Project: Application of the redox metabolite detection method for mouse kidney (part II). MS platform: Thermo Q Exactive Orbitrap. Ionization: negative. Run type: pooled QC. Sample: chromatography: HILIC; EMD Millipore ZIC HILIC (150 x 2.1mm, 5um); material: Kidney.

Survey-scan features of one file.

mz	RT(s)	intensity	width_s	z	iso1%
96.985	301	1.1e5	6	-	-
443.108	303	3.3e5	13	-	-
435.090	303	3.1e5	18	1	26
93.035	303	2.6e5	72	-	-
103.999	303	2.2e5	26	-	-
206.086	303	1.1e5	19	-	-
259.046	303	9.6e4	4	-	-
135.986	303	9.1e4	7	-	-
423.065	303	7.7e4	10	-	-
241.145	303	7.6e4	4	-	-
166.054	304	6.0e5	93	-	-
129.092	304	3.2e5	165	-	-
425.060	304	3.0e5	29	-	-
201.058	304	1.9e5	10	-	-
401.083	304	1.7e5	12	1	9
89.017	304	1.2e5	9	-	-
200.174	304	1.2e5	18	-	-
197.977	304	1.1e5	7	-	-
144.111	304	9.9e4	7	-	-
89.020	305	4.8e5	13	-	-
336.073	305	2.7e5	29	-	-
341.080	305	2.5e5	15	-	-
333.094	305	1.7e5	12	-	-
324.094	305	1.4e5	26	-	-
425.014	305	1.3e5	16	-	-
236.023	305	1.2e5	4	-	-
112.986	305	1.1e5	24	-	-
304.978	305	1.0e5	3	-	-
213.982	305	8.8e4	16	-	-
165.997	305	8.5e4	9	-	-
437.068	305	8.4e4	10	-	-
379.101	307	4.5e5	13	1	21
84.009	307	2.8e5	72	-	-
89.047	307	2.4e5	6	-	-
205.160	307	2.3e5	54	-	-
245.030	307	1.9e5	28	-	-
89.002	307	1.6e5	16	-	-
89.034	307	1.6e5	7	-	-
175.018	307	1.2e5	9	-	-
312.172	307	1.0e5	6	-	-
225.034	307	9.4e4	4	-	-
185.082	307	9.4e4	7	-	-
250.057	307	9.3e4	4	-	-
340.084	307	8.6e4	15	-	-
444.090	308	4.0e5	15	-	-
595.011	308	2.6e5	19	-	-
447.018	308	1.6e5	4	-	-
197.481	308	9.6e4	6	-	-
372.957	308	9.1e4	15	-	-
426.064	308	7.8e4	9	-	-
596.951	308	7.6e4	4	-	-
258.000	308	7.5e4	3	-	-
794.560	310	1.2e5	7	-	-
255.032	310	1.2e5	10	-	-
133.087	310	1.2e5	19	-	-
418.942	310	1.1e5	28	-	-
219.045	311	1.5e5	28	-	-
137.036	311	1.5e5	25	-	-
114.020	311	1.2e5	32	-	-
83.014	311	1.1e5	18	-	-
117.056	311	1.1e5	16	-	-
331.008	311	7.7e4	18	-	-
136.028	313	5.1e5	21	-	-
172.987	313	3.5e5	18	-	-
177.092	313	3.1e5	72	-	-
219.014	313	1.7e5	22	-	-
344.036	313	1.4e5	9	-	-
258.921	313	1.2e5	5	-	-
583.015	314	1.7e5	20	-	-
158.017	314	1.6e5	19	-	-
245.114	314	1.5e5	21	-	-
144.111	314	1.3e5	52	-	-
372.971	315	1.2e5	17	-	-
360.072	316	8.0e5	28	-	-
189.058	316	3.3e5	13	-	-
574.969	316	2.3e5	17	1	32
337.014	316	2.0e5	21	-	-
309.026	316	2.0e5	6	-	-
332.056	316	1.6e5	34	-	-
360.050	316	1.4e5	12	-	-
107.050	316	1.3e5	12	-	-
326.188	316	1.2e5	7	-	-
251.104	316	8.9e4	18	-	-
352.990	316	7.9e4	7	-	-
234.988	316	7.5e4	4	-	-
71.014	317	5.2e5	40	-	-
263.041	317	2.6e5	18	1	17
217.035	317	1.6e5	32	-	-
203.104	317	1.5e5	19	-	-
220.009	317	1.4e5	18	-	-
223.964	317	1.3e5	4	-	-
253.119	317	1.1e5	10	-	-
239.060	317	1.1e5	4	-	-
116.935	317	9.6e4	13	-	-
431.588	317	9.1e4	4	-	-
237.062	317	8.7e4	7	-	-
86.000	317	8.2e4	7	-	-
89.031	319	3.7e5	9	-	-
162.023	319	2.0e5	31	-	-
90.031	319	1.8e5	9	-	-
